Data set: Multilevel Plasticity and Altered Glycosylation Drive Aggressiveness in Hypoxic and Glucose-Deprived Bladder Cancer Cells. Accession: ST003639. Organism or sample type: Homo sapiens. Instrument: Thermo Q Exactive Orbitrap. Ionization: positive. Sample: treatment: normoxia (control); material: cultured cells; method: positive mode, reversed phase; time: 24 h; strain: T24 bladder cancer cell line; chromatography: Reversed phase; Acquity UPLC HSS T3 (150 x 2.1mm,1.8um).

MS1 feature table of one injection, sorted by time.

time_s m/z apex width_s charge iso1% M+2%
906 600.4805 6.0e4 133 - - -
906 496.4872 5.0e4 22 - - -
906 1025.9079 4.2e4 18 - - -
906 508.4867 3.8e4 11 - - -
907 688.1968 4.3e4 22 - - -
907 614.4960 4.3e4 11 - - -
907 148.1120 4.0e4 27 - - -
908 528.4993 8.8e4 117 - - -
908 541.4823 6.7e4 43 - - -
908 502.4404 4.5e4 24 - - -
908 1035.8906 4.2e4 12 - - -
908 532.5118 3.9e4 8 - - -
910 136.0055 2.5e5 9 - - -
910 136.0404 1.3e5 5 - - -
910 587.4839 5.6e4 38 - - -
910 569.5139 5.6e4 135 - - -
910 761.2182 4.8e4 15 - - -
910 135.1172 4.0e4 8 - - -
910 111.1172 3.7e4 11 - - -
911 783.5697 2.4e5 59 - - -
912 547.4906 2.8e5 195 - - -
912 536.4948 1.4e5 116 - - -
912 580.4610 8.0e4 216 - - -
912 174.0916 6.7e4 20 - - -
912 748.5235 6.3e4 57 - - -
912 412.3935 4.5e4 11 - - -
912 153.1274 3.9e4 19 - - -
914 524.4947 1.7e5 160 - - -
915 581.4739 1.8e5 307 - - -
915 809.5852 1.7e5 43 - - -
915 127.1119 6.0e4 50 - - -
915 109.0845 4.7e4 35 - - -
915 537.5060 4.2e4 8 - - -
915 206.0997 4.1e4 15 - - -
915 135.0135 3.7e4 9 - - -
916 155.1067 4.2e4 26 - - -
916 137.1325 4.0e4 18 - - -
916 584.4912 3.4e4 12 - - -
918 577.4984 4.6e4 20 - - -
918 85.0848 4.4e4 7 - - -
919 569.4741 3.0e5 307 - - -
919 705.5241 3.0e5 43 - - -
919 559.4900 2.0e5 202 - - -
919 582.4752 7.8e4 169 - - -
919 174.0914 5.7e4 7 - - -
919 609.5041 5.6e4 20 - - -
919 467.4438 5.3e4 15 - - -
919 130.1988 3.9e4 18 - - -
919 630.5259 3.7e4 11 - - -
920 661.4635 1.0e5 8 - - -
920 692.5569 7.8e4 89 - - -
922 580.5109 1.3e5 195 - - -
922 884.6035 7.5e4 8 - - -
922 573.5041 4.8e4 42 - - -
922 618.5256 4.6e4 19 - - -
923 808.5817 3.0e5 43 - - -
923 511.4898 2.2e5 194 1 34 -
923 136.0385 2.0e5 16 - - -
923 136.0033 1.2e5 4 - - -
923 548.4950 1.1e5 158 - - -
923 744.5881 8.8e4 84 - - -
923 251.0467 4.9e4 50 - - -
923 836.6119 4.6e4 20 - - -
923 451.4128 3.8e4 12 - - -
923 486.4097 3.7e4 11 - - -
923 1047.8906 3.4e4 5 - - -
924 118.0865 8.8e4 194 - - -
924 240.1804 5.1e4 53 - - -
924 129.1105 4.8e4 16 - - -
924 315.2527 4.0e4 15 - - -
926 135.9781 3.0e5 12 - - -
926 718.5723 1.6e5 67 1 50 -
926 176.1350 4.1e4 11 - - -
926 572.5392 4.0e4 14 - - -
927 136.0166 3.5e5 19 - - -
927 706.5347 1.9e5 19 - - -
927 811.6010 8.0e4 69 - - -
927 136.0106 4.9e4 7 - - -
927 616.5104 4.1e4 7 - - -
927 834.5965 4.0e4 19 - - -
929 732.5515 1.6e5 18 1 48 -
930 171.0991 2.4e5 5 - - -
930 271.1877 1.6e5 8 - - -
931 101.0714 3.2e5 8 - - -
931 128.0819 2.7e5 8 - - -
931 179.1179 2.6e5 8 - - -
931 132.0808 2.4e5 6 - - -
931 125.0823 2.2e5 6 - - -
931 165.1135 2.0e5 5 - - -
931 142.0974 1.7e5 5 - - -
931 161.1073 1.5e5 6 - - -
931 234.9509 8.3e4 8 - - -
931 168.0101 7.4e4 5 - - -
932 344.8752 2.8e5 5 - - -
932 171.0056 2.8e5 9 - - -
932 400.8768 2.5e5 4 - - -
932 434.8519 2.4e5 8 - - -
932 181.0284 2.4e5 27 - - -
932 88.1127 2.1e5 8 - - -
932 372.8821 1.9e5 6 - - -
932 273.9546 1.9e5 5 - - -
932 427.8379 1.8e5 5 - - -
932 90.0919 1.7e5 15 - - -
932 141.1134 1.6e5 6 - - -
932 273.9164 1.3e5 5 - - -
932 258.0647 1.3e5 17 - - -
932 109.0207 1.3e5 11 - - -
932 300.2014 1.1e5 10 - - -
932 186.0437 7.6e4 6 - - -
932 204.0002 6.3e4 6 - - -
932 295.9308 5.4e4 5 - - -
934 339.9033 3.2e5 9 - - -
934 137.9984 2.8e5 10 - - -
934 110.0235 2.8e5 13 - - -
934 158.9860 2.8e5 11 - - -
934 95.0444 2.7e5 24 - - -
934 186.9810 2.5e5 10 - - -
934 400.8398 2.2e5 6 - - -
934 96.9724 2.2e5 22 - - -
934 401.8736 1.8e5 8 - - -
934 373.8790 1.7e5 6 - - -
934 140.9957 1.7e5 14 - - -
934 326.9206 1.5e5 19 - - -
934 428.8347 1.5e5 8 - - -
934 132.5366 1.4e5 14 - - -
934 326.8840 1.4e5 8 - - -
934 215.1253 1.3e5 18 - - -
934 416.8488 1.3e5 8 - - -
934 468.8284 1.2e5 6 - - -
934 496.8223 1.2e5 5 - - -
934 101.9851 1.1e5 30 - - -
934 143.9590 1.0e5 15 - - -
934 127.9540 1.0e5 16 - - -
934 168.9804 1.0e5 18 - - -
934 142.9912 9.1e4 9 - - -
934 181.0144 9.0e4 6 - - -
934 214.0147 9.0e4 5 - - -
934 102.0068 8.6e4 8 - - -
934 195.0198 8.5e4 6 - - -
934 173.9292 7.8e4 5 - - -
934 71.9526 6.6e4 11 - - -
935 91.0281 3.5e5 42 - - -
935 157.0835 3.2e5 13 - - -
935 233.9146 1.8e5 5 - - -
935 90.5076 1.3e5 18 - - -
935 121.0399 1.3e5 10 - - -
935 285.8576 1.2e5 5 - - -
935 98.5155 1.1e5 20 - - -
935 338.8694 1.1e5 6 - - -
935 332.8522 1.1e5 5 - - -
935 209.9458 1.0e5 8 - - -
935 311.9086 9.9e4 6 - - -
935 155.0538 8.2e4 6 - - -
935 83.0394 6.3e4 9 - - -
936 117.9598 3.1e5 20 - - -
936 99.0139 3.1e5 5 - - -
936 99.5128 3.0e5 13 - - -
936 317.1146 2.6e5 13 - - -
936 94.5460 2.2e5 25 - - -
936 149.9528 2.2e5 13 - - -
936 162.9844 2.2e5 6 - - -
936 129.0523 2.2e5 11 - - -
936 114.0174 2.0e5 8 - - -
936 93.5044 2.0e5 6 - - -
936 123.9549 1.9e5 6 - - -
936 286.8545 1.7e5 8 - - -
936 171.9848 1.6e5 8 - - -
936 130.9773 1.5e5 35 - - -
936 125.9538 1.4e5 8 - - -
936 100.5105 1.4e5 16 - - -
936 417.8462 1.4e5 15 - - -
936 115.0158 1.3e5 6 - - -
936 164.9814 1.3e5 5 - - -
936 102.5096 1.2e5 6 - - -
936 327.8808 1.2e5 9 - - -
936 94.5029 1.1e5 5 - - -
936 154.9829 1.0e5 5 - - -
936 444.8073 9.9e4 5 - - -
936 116.0152 9.8e4 6 - - -
936 71.9409 9.3e4 8 - - -
936 173.9816 8.4e4 5 - - -
936 139.0501 7.7e4 9 - - -
936 166.9812 7.5e4 11 - - -
936 462.1462 7.2e4 10 - - -
938 82.0229 3.2e5 33 - - -
938 243.9215 2.1e5 9 - - -
938 196.0168 2.0e5 24 - - -
938 103.9560 2.0e5 15 - - -
938 121.9663 2.0e5 16 - - -
938 192.9763 1.9e5 10 - - -
938 241.0681 1.8e5 17 - - -
938 299.9230 1.7e5 19 - - -
938 130.4919 1.4e5 11 - - -
938 116.0021 1.3e5 28 - - -
938 151.9496 1.2e5 15 - - -
938 269.9207 1.2e5 13 - - -
938 194.9750 1.2e5 20 - - -
938 100.0147 1.2e5 25 - - -
938 258.8968 1.1e5 26 - - -
938 141.0507 1.0e5 30 - - -
938 166.9545 1.0e5 13 - - -
938 197.0371 1.0e5 15 - - -
938 105.9541 1.0e5 16 - - -
938 105.4925 9.9e4 17 - - -
938 116.9721 8.8e4 20 - - -
938 179.9856 7.4e4 8 - - -
938 91.0250 6.3e4 15 - - -
938 182.9024 5.9e4 5 - - -
939 104.0091 2.9e5 38 - - -
939 233.9665 2.8e5 11 - - -
939 166.9908 2.5e5 14 - - -
939 327.9180 2.4e5 20 - - -
939 146.1652 2.3e5 8 - - -
939 249.9384 2.2e5 19 - - -
939 221.9439 2.1e5 15 - - -
939 260.9514 1.7e5 9 - - -
939 173.9979 1.3e5 11 - - -
939 156.0105 1.2e5 19 - - -
939 83.5177 1.2e5 33 - - -
939 126.9722 9.8e4 53 - - -
939 123.9646 9.1e4 10 - - -
939 84.0120 8.8e4 42 - - -
939 127.9824 7.8e4 18 - - -
939 141.9514 7.5e4 9 - - -
939 533.4535 6.3e4 8 - - -
940 150.5212 2.5e5 8 - - -
940 136.5238 2.0e5 6 - - -
940 180.0028 1.9e5 6 - - -
940 168.9667 1.9e5 8 - - -
940 207.9977 1.5e5 6 - - -
940 99.0123 1.0e5 9 - - -
940 362.8780 8.7e4 8 - - -
940 202.9418 8.7e4 6 - - -
940 124.9565 8.7e4 12 - - -
940 296.9650 8.1e4 16 - - -
940 224.0116 7.7e4 20 - - -
940 249.2058 7.2e4 71 - - -
941 161.0501 2.2e5 15 - - -
941 235.9925 2.0e5 9 - - -
941 143.0442 1.7e5 16 - - -
941 110.5189 1.2e5 26 - - -
941 245.0027 1.1e5 9 - - -
941 279.9274 9.7e4 15 - - -
941 300.9503 9.4e4 9 - - -
941 298.9248 8.5e4 15 - - -
941 330.8614 8.2e4 8 - - -
941 260.9747 7.9e4 10 - - -
941 217.9901 6.8e4 16 - - -
941 104.9082 6.3e4 13 - - -
943 90.0089 3.2e5 9 - - -
943 142.9936 2.8e5 20 - - -
943 143.0332 2.7e5 8 - - -
943 218.9514 2.6e5 15 - - -
943 224.9561 2.2e5 10 - - -
943 180.0268 2.0e5 19 - - -
943 154.9385 1.3e5 30 - - -
943 143.0472 1.3e5 21 - - -
943 143.0309 1.1e5 9 - - -
943 216.0810 8.5e4 13 - - -
943 163.9907 7.7e4 16 - - -
943 155.0103 7.2e4 9 - - -
944 197.0008 2.9e5 37 - - -
944 190.9442 2.8e5 21 - - -
944 195.9935 2.5e5 18 - - -
944 297.9254 1.9e5 20 - - -
944 170.9850 1.6e5 30 - - -
944 154.9966 1.4e5 28 - - -
944 176.0318 1.1e5 34 - - -
944 174.9781 1.1e5 11 - - -
944 272.9973 1.0e5 10 - - -
944 216.9541 9.3e4 13 - - -
944 162.0340 7.6e4 23 - - -
944 182.9191 5.9e4 16 - - -
945 307.9222 2.4e5 14 - - -
945 162.9493 2.3e5 19 - - -
945 172.0184 2.0e5 23 - - -
945 184.0025 1.9e5 20 - - -
945 237.0272 1.3e5 25 - - -
945 281.9531 1.3e5 16 - - -
945 331.8956 1.2e5 15 - - -
945 202.1017 1.2e5 21 - - -
945 339.1380 1.0e5 23 - - -
945 186.4861 9.5e4 13 - - -
945 173.0301 7.2e4 9 - - -
946 147.0344 3.3e5 26 - - -
946 103.0168 2.4e5 31 - - -
946 245.9477 1.8e5 21 - - -
946 221.0168 1.8e5 19 - - -
946 113.9605 1.2e5 10 - - -
946 347.8675 1.2e5 15 - - -
946 109.9896 1.0e5 31 - - -
946 158.0392 1.0e5 37 - - -
946 181.9775 1.0e5 23 - - -
946 165.9729 9.7e4 14 - - -
948 171.0345 2.9e5 16 - - -
948 144.0367 2.7e5 20 - - -
948 83.0610 2.1e5 23 - - -
948 160.0548 1.2e5 28 - - -
948 120.0282 1.1e5 13 - - -
948 129.0241 9.5e4 15 - - -
948 261.9588 9.1e4 13 - - -
948 174.0341 8.3e4 11 - - -
949 113.9311 2.1e5 26 - - -
949 145.0435 1.7e5 18 - - -
949 217.9530 1.0e5 19 - - -
949 122.0280 1.0e5 42 - - -
949 98.5156 9.4e4 24 - - -
949 240.0476 7.5e4 13 - - -
949 181.1221 6.8e4 16 - - -
950 121.0269 3.1e5 47 - - -
950 174.9533 1.3e5 26 - - -
950 119.9886 1.2e5 56 - - -
950 325.9203 1.1e5 14 - - -
950 83.0152 7.9e4 25 - - -
950 159.0061 7.5e4 9 - - -
951 142.9951 1.9e5 13 - - -
951 136.0634 1.5e5 62 - - -
951 199.0292 1.5e5 18 - - -
951 155.0420 1.1e5 16 - - -
951 143.0491 9.2e4 18 - - -
951 108.0008 8.1e4 21 - - -
951 200.0865 6.7e4 13 - - -
951 193.0875 5.4e4 9 - - -
953 155.9870 1.4e5 26 - - -
953 119.9895 1.0e5 13 - - -
953 154.9399 9.2e4 13 - - -
953 255.0438 8.7e4 19 - - -
953 238.4337 8.1e4 13 - - -
953 119.0398 7.9e4 18 - - -
953 74.5313 7.7e4 30 - - -
953 149.0297 6.7e4 23 - - -
954 172.0547 1.0e5 33 - - -
955 90.0089 3.4e5 9 - - -
955 299.9124 2.8e5 25 - - -
955 167.9819 2.2e5 24 - - -
955 143.0348 1.3e5 10 - - -
955 236.9509 1.2e5 13 - - -
955 153.9824 1.2e5 25 - - -
955 237.9350 1.0e5 25 - - -
955 237.9713 1.0e5 25 - - -
955 296.9175 9.3e4 30 - - -
955 404.8155 6.8e4 9 - - -
955 392.8651 6.0e4 6 - - -
956 113.9973 1.8e5 29 - - -
956 242.0345 1.7e5 21 - - -
956 153.0109 1.4e5 30 - - -
956 127.9669 1.4e5 23 - - -
956 214.4564 8.1e4 21 - - -
958 113.9960 2.5e5 30 - - -
958 113.9597 2.3e5 34 - - -
958 265.9660 1.1e5 44 - - -
958 113.9581 1.1e5 29 - - -
958 229.0394 8.7e4 67 - - -
958 150.9510 8.6e4 14 - - -
958 172.9899 7.4e4 10 - - -
958 162.9980 7.1e4 13 - - -
958 141.9523 6.1e4 15 - - -
959 113.9705 1.3e5 35 - - -
959 206.4342 1.3e5 21 - - -
959 175.0544 9.9e4 20 - - -
959 188.4715 8.8e4 16 - - -
959 101.9862 7.3e4 19 - - -
960 147.9705 1.8e5 18 - - -
960 172.9932 1.6e5 28 - - -
960 139.9823 1.6e5 38 - - -
960 249.9701 1.5e5 27 - - -
960 186.0085 1.4e5 24 - - -
960 130.9609 1.3e5 8 - - -
960 214.0035 1.3e5 23 - - -
960 202.9478 1.2e5 28 - - -
960 170.4694 1.1e5 13 - - -
960 173.0134 1.1e5 36 - - -
960 199.0128 1.0e5 56 - - -
960 265.9807 8.7e4 54 - - -
960 259.0500 8.6e4 28 - - -
960 153.9978 8.4e4 38 - - -
960 98.5386 7.2e4 18 - - -
960 107.0706 5.8e4 13 - - -
961 132.0035 8.5e4 77 - - -
961 98.4865 6.5e4 25 - - -
961 128.9118 6.5e4 36 - - -
963 494.8111 1.2e5 34 - - -
963 120.0193 9.8e4 69 - - -
963 196.0448 7.3e4 24 - - -
963 128.9999 6.8e4 55 - - -
964 231.0551 7.4e4 38 - - -
965 113.9318 2.5e5 25 - - -
965 130.9262 1.6e5 16 - - -
965 135.9796 1.6e5 35 - - -
965 113.9768 1.4e5 16 - - -
965 132.9706 1.0e5 84 - - -
965 130.9824 9.4e4 13 - - -
965 141.9526 7.8e4 16 - - -
965 102.0635 5.6e4 14 - - -
966 113.9512 1.5e5 20 - - -
966 130.9616 1.4e5 13 - - -
966 273.8933 1.2e5 39 - - -
966 136.0052 1.2e5 8 - - -
966 136.0386 9.2e4 13 - - -
966 167.9538 9.0e4 29 - - -
